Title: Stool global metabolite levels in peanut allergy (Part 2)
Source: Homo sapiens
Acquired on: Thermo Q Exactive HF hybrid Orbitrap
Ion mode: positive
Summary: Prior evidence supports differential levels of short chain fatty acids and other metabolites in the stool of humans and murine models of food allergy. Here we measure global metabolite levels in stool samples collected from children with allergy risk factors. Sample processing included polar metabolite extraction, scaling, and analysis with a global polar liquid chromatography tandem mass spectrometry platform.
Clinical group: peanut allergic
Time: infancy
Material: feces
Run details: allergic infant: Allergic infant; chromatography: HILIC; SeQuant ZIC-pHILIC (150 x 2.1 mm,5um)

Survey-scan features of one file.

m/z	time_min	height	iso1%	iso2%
130.086	11.58	4.4e5	-	-
148.027	11.58	3.8e5	-	-
114.092	11.58	3.8e5	-	-
157.081	11.58	3.5e5	-	-
210.096	11.58	3.4e5	-	-
171.113	11.58	2.6e5	-	-
169.134	11.58	2.5e5	-	-
147.096	11.58	2.3e5	-	-
162.077	11.58	2.2e5	-	-
267.099	11.58	2.2e5	-	-
389.169	11.58	2.0e5	-	-
140.035	11.58	1.9e5	-	-
373.173	11.58	1.8e5	-	-
176.075	11.58	1.7e5	-	-
214.091	11.58	1.6e5	-	-
229.155	11.58	1.6e5	-	-
90.092	11.58	1.5e5	-	-
173.092	11.58	1.5e5	-	-
202.072	11.61	2.8e5	-	-
90.092	11.61	2.1e5	-	-
135.102	11.61	1.8e5	-	-
96.045	11.61	1.5e5	-	-
277.121	11.61	1.4e5	-	-
316.112	11.61	1.4e5	-	-
132.077	11.64	1.0e6	-	-
133.061	11.64	4.2e5	-	-
319.196	11.64	2.0e5	-	-
85.029	11.64	1.7e5	-	-
231.108	11.64	1.6e5	-	-
192.087	11.64	1.6e5	-	-
133.098	11.64	1.5e5	-	-
250.081	11.64	1.5e5	-	-
144.983	11.66	3.4e5	-	-
202.070	11.66	3.1e5	-	-
273.076	11.66	3.0e5	-	-
273.074	11.66	2.9e5	-	-
454.192	11.66	2.8e5	-	-
128.018	11.66	2.8e5	-	-
289.188	11.66	2.2e5	-	-
191.123	11.66	1.9e5	-	-
250.084	11.66	1.7e5	-	-
365.202	11.66	1.5e5	-	-
310.112	11.69	2.9e5	-	-
158.082	11.69	2.7e5	-	-
171.113	11.69	2.5e5	-	-
343.141	11.69	2.1e5	-	-
319.199	11.69	1.9e5	-	-
278.122	11.69	1.7e5	-	-
170.590	11.69	1.6e5	-	-
262.091	11.69	1.6e5	-	-
130.077	11.69	1.5e5	-	-
231.110	11.69	1.5e5	-	-
171.077	11.71	5.8e5	-	-
227.102	11.71	5.1e5	-	-
227.103	11.71	3.6e5	-	-
289.186	11.71	3.4e5	-	-
148.125	11.71	3.0e5	-	-
277.102	11.71	2.8e5	-	-
277.105	11.71	2.5e5	-	-
295.114	11.71	1.9e5	-	-
318.131	11.71	1.6e5	-	-
368.118	11.71	1.5e5	-	-
149.058	11.74	6.8e5	-	-
259.147	11.74	5.4e5	-	-
72.045	11.74	4.4e5	-	-
310.115	11.74	3.6e5	-	-
147.634	11.74	3.3e5	-	-
434.227	11.74	2.9e5	-	-
148.489	11.74	2.9e5	-	-
146.118	11.74	2.5e5	-	-
115.087	11.74	2.1e5	-	-
273.155	11.74	2.1e5	-	-
152.128	11.74	2.0e5	-	-
166.087	11.74	1.9e5	-	-
281.104	11.74	1.8e5	-	-
259.094	11.74	1.8e5	-	-
140.035	11.74	1.7e5	-	-
265.121	11.74	1.6e5	-	-
288.120	11.74	1.6e5	-	-
104.090	11.77	9.0e5	-	-
118.110	11.77	8.5e5	-	-
90.040	11.77	3.6e5	-	-
226.083	11.77	3.2e5	-	-
406.217	11.77	2.0e5	-	-
117.066	11.77	1.7e5	-	-
320.145	11.77	1.5e5	-	-
132.077	11.80	4.3e5	-	-
226.081	11.80	2.6e5	-	-
128.071	11.83	5.2e5	-	-
203.138	11.83	4.5e5	-	-
434.222	11.83	3.8e5	-	-
90.071	11.83	3.7e5	-	-
104.109	11.83	2.8e5	-	-
292.083	11.83	2.5e5	-	-
205.081	11.83	2.5e5	-	-
87.059	11.83	2.4e5	-	-
158.045	11.83	2.0e5	-	-
203.140	11.86	5.8e5	-	-
118.072	11.86	3.8e5	-	-
205.083	11.86	3.7e5	-	-
